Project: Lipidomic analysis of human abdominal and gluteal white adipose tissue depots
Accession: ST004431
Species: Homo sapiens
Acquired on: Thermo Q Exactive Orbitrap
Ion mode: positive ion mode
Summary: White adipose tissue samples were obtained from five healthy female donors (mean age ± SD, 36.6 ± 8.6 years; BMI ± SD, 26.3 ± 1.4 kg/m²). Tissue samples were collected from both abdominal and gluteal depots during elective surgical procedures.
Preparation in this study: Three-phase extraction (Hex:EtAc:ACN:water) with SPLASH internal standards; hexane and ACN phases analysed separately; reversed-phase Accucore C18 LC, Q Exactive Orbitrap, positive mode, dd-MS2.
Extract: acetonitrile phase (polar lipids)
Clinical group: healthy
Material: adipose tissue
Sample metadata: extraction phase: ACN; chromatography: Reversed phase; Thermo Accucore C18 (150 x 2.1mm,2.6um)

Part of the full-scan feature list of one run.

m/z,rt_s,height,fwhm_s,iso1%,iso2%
490.3761,456,3.7e4,24,-,-
431.3530,459,3.0e5,11,-,-
449.3570,459,2.0e5,40,-,-
427.3794,459,1.6e5,29,-,-
444.4061,459,9.4e4,29,-,-
281.2118,459,5.2e4,43,-,-
252.0508,459,4.9e4,19,-,-
315.1796,459,4.2e4,21,-,-
425.3640,462,2.2e5,53,21,-
661.5297,462,2.1e5,13,-,-
556.3658,462,1.1e5,21,45,-
470.4216,462,1.0e5,61,-,-
472.4378,462,1.0e5,29,-,-
561.3205,462,7.4e4,19,-,-
778.5400,462,6.9e4,35,-,-
311.2576,462,6.5e4,189,-,-
520.3342,462,4.8e4,48,-,-
307.1909,464,1.0e5,104,-,-
507.4253,464,7.9e4,35,-,-
395.2893,464,6.0e4,66,-,-
292.8642,464,5.4e4,90,-,-
477.0979,464,5.0e4,24,-,-
408.9201,464,5.0e4,72,-,-
610.5427,464,4.7e4,21,-,-
340.9324,464,4.6e4,19,-,-
415.2127,464,4.6e4,29,-,-
634.8775,467,1.5e5,350,-,-
800.5825,467,9.6e4,24,-,-
463.3200,467,5.5e4,21,-,-
414.4318,470,2.8e5,29,30,-
535.4011,470,1.5e5,16,-,-
461.3640,472,4.2e5,40,-,-
506.4221,472,2.3e5,40,-,-
499.3214,472,1.1e5,29,35,-
790.5602,472,7.9e4,13,-,-
449.3616,472,5.8e4,19,-,-
442.1261,472,4.7e4,56,-,-
598.4455,472,4.5e4,27,-,-
267.2325,472,4.1e4,13,-,-
804.5553,475,1.5e5,32,50,-
